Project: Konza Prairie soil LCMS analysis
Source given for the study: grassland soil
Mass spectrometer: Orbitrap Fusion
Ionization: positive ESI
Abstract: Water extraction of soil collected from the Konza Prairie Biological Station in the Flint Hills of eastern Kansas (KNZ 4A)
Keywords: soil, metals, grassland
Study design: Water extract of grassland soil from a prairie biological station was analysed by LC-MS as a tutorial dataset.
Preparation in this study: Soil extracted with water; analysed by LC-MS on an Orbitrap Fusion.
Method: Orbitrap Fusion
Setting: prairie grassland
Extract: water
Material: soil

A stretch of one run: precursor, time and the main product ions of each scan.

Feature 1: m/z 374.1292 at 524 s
m/z (Th):
70.881 84.945 96.943 99.024 109.077 126.931 140.997 145.009 158.891 218.224
height:
6 69 29 6 5 59 100 27 28 6

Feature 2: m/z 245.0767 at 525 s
m/z (Th):
69.959 84.017 87.903 115.920 129.059 133.941 181.133 186.852 200.878 227.121
height:
21 100 17 64 14 34 15 20 10 11

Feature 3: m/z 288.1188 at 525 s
m/z (Th):
69.917 103.017 127.057 127.988 154.926 188.027 212.887 231.053 255.948 271.033
height:
89 8 100 6 16 19 5 37 7 4

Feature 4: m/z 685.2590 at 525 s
m/z (Th):
84.891 91.002 108.988 127.084 127.988 144.892 145.962 162.827 163.975 180.939
height:
60 11 31 48 20 100 37 100 52 24

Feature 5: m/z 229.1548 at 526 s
m/z (Th):
69.900 71.997 86.092 95.113 104.952 111.061 114.018 141.952 151.054 211.037
height:
100 3 3 4 3 3 5 26 3 3

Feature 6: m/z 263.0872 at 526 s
m/z (Th):
83.925 87.894 100.087 102.084 115.970 133.880 158.868 180.908 217.029 244.982
height:
100 25 10 25 18 93 9 21 9 17

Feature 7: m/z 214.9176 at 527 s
m/z (Th):
70.049 71.891 81.060 84.978 95.026 115.987 150.923 158.938 168.939 198.048
height:
23 60 4 4 5 100 5 8 4 13

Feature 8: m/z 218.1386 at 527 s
m/z (Th):
86.917 114.011 115.987 117.107 132.051
height:
100 23 1 2 36

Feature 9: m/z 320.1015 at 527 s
m/z (Th):
99.951 171.128 185.045 188.950 199.981 214.971 217.890 233.017 274.066 291.956
height:
9 6 8 10 13 38 15 17 100 9

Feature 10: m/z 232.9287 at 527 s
m/z (Th):
102.966 128.035 170.099 176.823 186.872 191.021 194.872 200.988 204.874 214.944
height:
27 33 12 100 46 19 20 14 42 22

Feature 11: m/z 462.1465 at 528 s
m/z (Th):
72.914 91.015 148.941 166.960 223.046 224.970 324.933 340.931 358.856 429.236
height:
6 15 20 11 5 10 7 41 100 6

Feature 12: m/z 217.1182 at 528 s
m/z (Th):
56.892 69.892 73.918 83.870 111.050 113.051 113.968 115.904 155.039 172.981
height:
3 31 49 2 2 2 4 100 6 2

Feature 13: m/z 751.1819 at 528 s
m/z (Th):
237.265 272.928 276.961 278.790 291.173 344.879 362.971 380.975 482.651 543.013
height:
19 16 13 12 16 13 54 100 19 12

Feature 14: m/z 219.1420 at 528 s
m/z (Th):
86.122 87.054 87.899 114.039 114.940 132.057 133.013 158.881 173.126 176.788
height:
31 100 91 24 36 40 41 32 25 52

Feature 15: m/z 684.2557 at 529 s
m/z (Th):
81.013 84.914 91.123 96.990 108.923 126.936 145.010 162.943 181.090 358.971
height:
7 54 8 5 20 30 76 100 19 5

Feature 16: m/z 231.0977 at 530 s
m/z (Th):
69.879 84.877 87.926 116.002 124.963 167.960 171.091 185.096 189.018 195.982
height:
58 8 32 100 27 6 25 20 6 92

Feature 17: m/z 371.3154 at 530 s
m/z (Th):
56.917 72.992 90.954 100.909 110.908 128.989 147.062 277.197 284.996 291.062
height:
18 47 40 63 72 93 40 13 100 10

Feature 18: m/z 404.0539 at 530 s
m/z (Th):
232.954 260.901 272.944 298.870 300.894 316.816 319.986 342.993 343.712 372.079
height:
61 88 33 39 84 100 20 17 18 27

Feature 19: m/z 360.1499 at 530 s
m/z (Th):
72.947 84.930 90.979 96.937 104.997 108.994 115.112 126.988 144.973 162.952
height:
8 99 51 15 9 14 7 65 100 72

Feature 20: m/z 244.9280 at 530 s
m/z (Th):
69.897 83.983 85.059 87.922 115.884 134.018 180.967 209.023 217.043 227.131
height:
17 100 11 17 42 24 20 12 13 11

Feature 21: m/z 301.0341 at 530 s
m/z (Th):
162.808 172.107 180.997 189.891 210.906 212.963 215.137 228.287 229.007 254.942
height:
4 5 5 16 100 5 12 7 39 8

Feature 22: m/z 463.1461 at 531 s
m/z (Th):
72.921 91.043 148.943 166.982 224.890 325.979 341.009 341.946 358.922 359.936
height:
15 15 16 9 13 9 19 47 44 100

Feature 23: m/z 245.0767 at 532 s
m/z (Th):
70.033 84.038 87.972 116.061 133.945 141.958 159.871 180.944 182.069 227.038
height:
34 100 44 92 39 20 18 77 23 26

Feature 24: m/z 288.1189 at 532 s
m/z (Th):
69.906 83.002 102.921 120.988 126.942 154.044 155.066 195.041 212.932 231.087
height:
100 4 10 5 85 5 10 5 7 34

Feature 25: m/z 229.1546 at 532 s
m/z (Th):
69.900 72.054 84.028 107.029 113.986 124.070 141.989 182.989 200.990 210.941
height:
100 5 5 2 3 2 14 1 3 2

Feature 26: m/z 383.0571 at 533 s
m/z (Th):
182.871 194.874 204.908 211.919 234.846 262.976 266.036 288.920 296.006 324.053
height:
40 27 28 45 36 36 25 35 100 46

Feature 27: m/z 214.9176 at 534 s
m/z (Th):
69.891 71.938 73.897 116.004 132.929 141.038 143.007 155.039 158.903 198.045
height:
19 56 7 100 2 3 2 2 4 5

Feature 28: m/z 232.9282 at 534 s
m/z (Th):
71.962 105.051 118.142 126.914 144.921 158.827 169.074 186.921 194.795 204.906
height:
10 10 13 13 10 100 10 22 13 22

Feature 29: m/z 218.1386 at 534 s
m/z (Th):
71.042 73.931 74.911 86.904 114.130 116.106 117.071 132.098 137.002 155.077
height:
6 13 8 100 21 9 25 42 6 7

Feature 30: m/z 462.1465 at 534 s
m/z (Th):
72.913 90.901 148.928 162.994 166.973 225.055 324.873 340.940 358.903 428.915
height:
6 9 17 4 5 6 6 38 100 4
